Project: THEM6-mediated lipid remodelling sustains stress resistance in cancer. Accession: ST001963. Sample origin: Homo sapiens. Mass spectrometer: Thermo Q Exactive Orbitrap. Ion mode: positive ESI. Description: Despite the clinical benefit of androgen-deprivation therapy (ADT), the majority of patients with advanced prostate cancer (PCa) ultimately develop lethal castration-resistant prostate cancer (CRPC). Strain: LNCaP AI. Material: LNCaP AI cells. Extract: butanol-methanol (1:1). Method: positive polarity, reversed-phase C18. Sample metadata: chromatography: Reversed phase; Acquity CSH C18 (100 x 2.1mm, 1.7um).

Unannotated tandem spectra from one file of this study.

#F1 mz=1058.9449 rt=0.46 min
mz 512.2673, height 829; mz 601.7978, height 906; mz 711.5637, height 785; mz 723.4625, height 718; mz 749.4546, height 870; mz 916.5741, height 1000; mz 1038.2365, height 867

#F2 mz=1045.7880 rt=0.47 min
mz 414.2640, height 818; mz 458.2955, height 1000; mz 617.3852, height 754; mz 634.4028, height 679; mz 682.6648, height 616

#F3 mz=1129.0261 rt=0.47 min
mz 408.9276, height 496; mz 441.2708, height 1000; mz 459.2830, height 615; mz 485.2904, height 658; mz 502.3232, height 464; mz 503.3111, height 527; mz 532.0321, height 463; mz 661.4028, height 624; mz 678.4338, height 622; mz 811.4927, height 561; mz 942.5861, height 624

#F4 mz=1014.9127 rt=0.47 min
mz 409.4912, height 825; mz 415.2541, height 696; mz 441.2711, height 894; mz 459.2827, height 902; mz 485.2977, height 660; mz 503.3065, height 587; mz 529.3233, height 1000; mz 586.5312, height 754; mz 617.3776, height 714; mz 635.3879, height 753; mz 652.4177, height 713; mz 705.4186, height 783; mz 811.5103, height 821; mz 824.5443, height 670; mz 878.5323, height 810; mz 942.5773, height 753; mz 969.5897, height 995; mz 1005.8603, height 868

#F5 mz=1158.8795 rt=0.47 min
mz 414.2699, height 529; mz 441.2687, height 742; mz 443.2872, height 412; mz 458.2951, height 583; mz 478.9888, height 444; mz 485.2974, height 759; mz 591.3591, height 522; mz 595.6016, height 454; mz 678.4226, height 514; mz 723.4496, height 601; mz 804.3400, height 535; mz 810.5165, height 534; mz 898.5448, height 571; mz 955.3815, height 601; mz 1074.6610, height 1000; mz 1081.6790, height 579

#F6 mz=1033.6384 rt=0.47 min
mz 415.2578, height 738; mz 439.2540, height 442; mz 441.2710, height 1000; mz 476.3016, height 472; mz 485.2962, height 866; mz 497.6281, height 394; mz 503.3131, height 949; mz 529.3224, height 525; mz 546.3494, height 470; mz 617.3732, height 529; mz 652.4118, height 567; mz 740.4563, height 511; mz 767.4700, height 591; mz 810.5068, height 668; mz 828.5218, height 669; mz 854.5274, height 595; mz 855.5190, height 595; mz 942.5944, height 549; mz 987.5993, height 640; mz 1004.6132, height 820; mz 1030.6383, height 746

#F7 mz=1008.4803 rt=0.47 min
mz 414.2697, height 556; mz 415.2556, height 604; mz 441.2707, height 1000; mz 485.2996, height 904; mz 500.4800, height 470; mz 503.3137, height 594; mz 529.3193, height 735; mz 533.7889, height 466; mz 539.7388, height 490; mz 547.3470, height 508; mz 590.3813, height 587; mz 767.4771, height 697; mz 811.5107, height 636; mz 960.5836, height 518; mz 987.6111, height 722; mz 994.2921, height 670

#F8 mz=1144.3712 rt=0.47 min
mz 414.2738, height 449; mz 441.2713, height 1000; mz 443.2849, height 510; mz 458.2997, height 486; mz 459.2875, height 473; mz 497.8193, height 528; mz 529.3233, height 943; mz 546.3505, height 667; mz 573.3500, height 546; mz 590.3732, height 430; mz 591.3686, height 597; mz 617.3745, height 750; mz 664.5631, height 468; mz 679.4271, height 524; mz 766.4827, height 487; mz 854.5360, height 701; mz 1030.6428, height 741; mz 1031.6254, height 662; mz 1048.6503, height 657; mz 1136.7101, height 781

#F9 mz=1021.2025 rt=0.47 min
mz 441.2699, height 1000; mz 547.3461, height 587; mz 557.6008, height 648; mz 668.3830, height 584; mz 828.5210, height 852; mz 899.5554, height 682; mz 942.5892, height 764; mz 943.5855, height 813; mz 991.3552, height 756

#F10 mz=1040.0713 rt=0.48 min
mz 441.2666, height 612; mz 459.2939, height 678; mz 485.3005, height 782; mz 789.4587, height 697; mz 862.8563, height 643; mz 916.5723, height 1000

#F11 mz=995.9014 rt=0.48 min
mz 415.2558, height 382; mz 427.3233, height 224; mz 441.2717, height 1000; mz 458.2980, height 238; mz 485.2997, height 311; mz 503.3136, height 261; mz 564.3537, height 288; mz 634.4017, height 306; mz 635.3852, height 307; mz 740.4654, height 437; mz 766.4789, height 357; mz 854.5245, height 339; mz 942.5897, height 345; mz 943.5833, height 327; mz 987.6027, height 308

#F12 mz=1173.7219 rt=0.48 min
mz 413.5873, height 954; mz 433.0761, height 823; mz 524.1759, height 1000
